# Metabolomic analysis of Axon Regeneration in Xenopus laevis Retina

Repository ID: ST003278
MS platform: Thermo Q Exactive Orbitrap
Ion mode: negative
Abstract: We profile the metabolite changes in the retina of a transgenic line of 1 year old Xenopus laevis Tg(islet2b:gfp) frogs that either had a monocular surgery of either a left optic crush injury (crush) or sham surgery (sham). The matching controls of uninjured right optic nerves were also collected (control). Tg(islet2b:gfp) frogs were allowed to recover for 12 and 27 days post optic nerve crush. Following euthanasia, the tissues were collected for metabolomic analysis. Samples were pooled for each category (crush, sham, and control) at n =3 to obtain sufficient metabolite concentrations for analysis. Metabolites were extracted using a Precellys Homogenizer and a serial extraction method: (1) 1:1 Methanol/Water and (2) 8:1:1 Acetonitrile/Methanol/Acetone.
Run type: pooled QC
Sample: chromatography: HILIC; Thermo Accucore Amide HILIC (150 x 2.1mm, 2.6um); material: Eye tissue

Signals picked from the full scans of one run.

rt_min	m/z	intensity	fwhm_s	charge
5.38	238.8580	3.1e4	10	-
5.38	178.9035	2.9e4	13	-
5.38	421.2268	2.9e4	20	-
5.38	264.8610	2.7e4	10	-
5.38	173.8673	2.5e4	10	-
5.38	305.9632	2.4e4	12	-
5.38	327.0354	2.1e4	7	-
5.38	159.8779	2.0e4	10	-
5.38	124.8846	1.9e4	10	-
5.38	336.8589	1.9e4	7	-
5.38	209.0613	1.9e4	12	-
5.38	274.0061	1.5e4	14	-
5.38	217.8652	1.0e4	10	-
5.38	236.0868	9.3e3	12	-
5.38	132.8259	7.6e3	10	-
5.42	227.7936	2.2e4	12	-
5.42	248.8869	2.1e4	14	-
5.42	141.8671	1.2e4	10	-
5.42	288.9065	8.6e3	15	-
5.45	156.0559	3.6e4	9	-
5.45	134.8679	2.3e4	9	-
5.45	196.9116	2.1e4	17	-
5.45	386.0746	1.6e4	19	-
5.45	92.0085	1.5e4	7	-
5.45	261.9800	1.3e4	12	-
5.45	188.8800	1.2e4	12	-
5.45	134.8687	8.8e3	7	-
5.45	110.9989	6.8e3	7	-
5.45	250.8840	5.8e3	9	-
5.45	247.8901	5.3e3	17	-
5.50	336.0778	1.1e4	12	-
5.50	382.1635	6.1e3	11	-
5.50	418.0806	4.9e3	11	-
5.50	312.9729	3.9e3	21	-
5.53	172.0655	6.0e3	19	-
5.53	214.0483	5.7e3	11	-
5.53	96.9862	2.2e3	38	-
5.57	208.9341	2.2e4	16	-
5.57	210.9311	9.2e3	10	-
5.57	245.0432	5.3e3	12	-
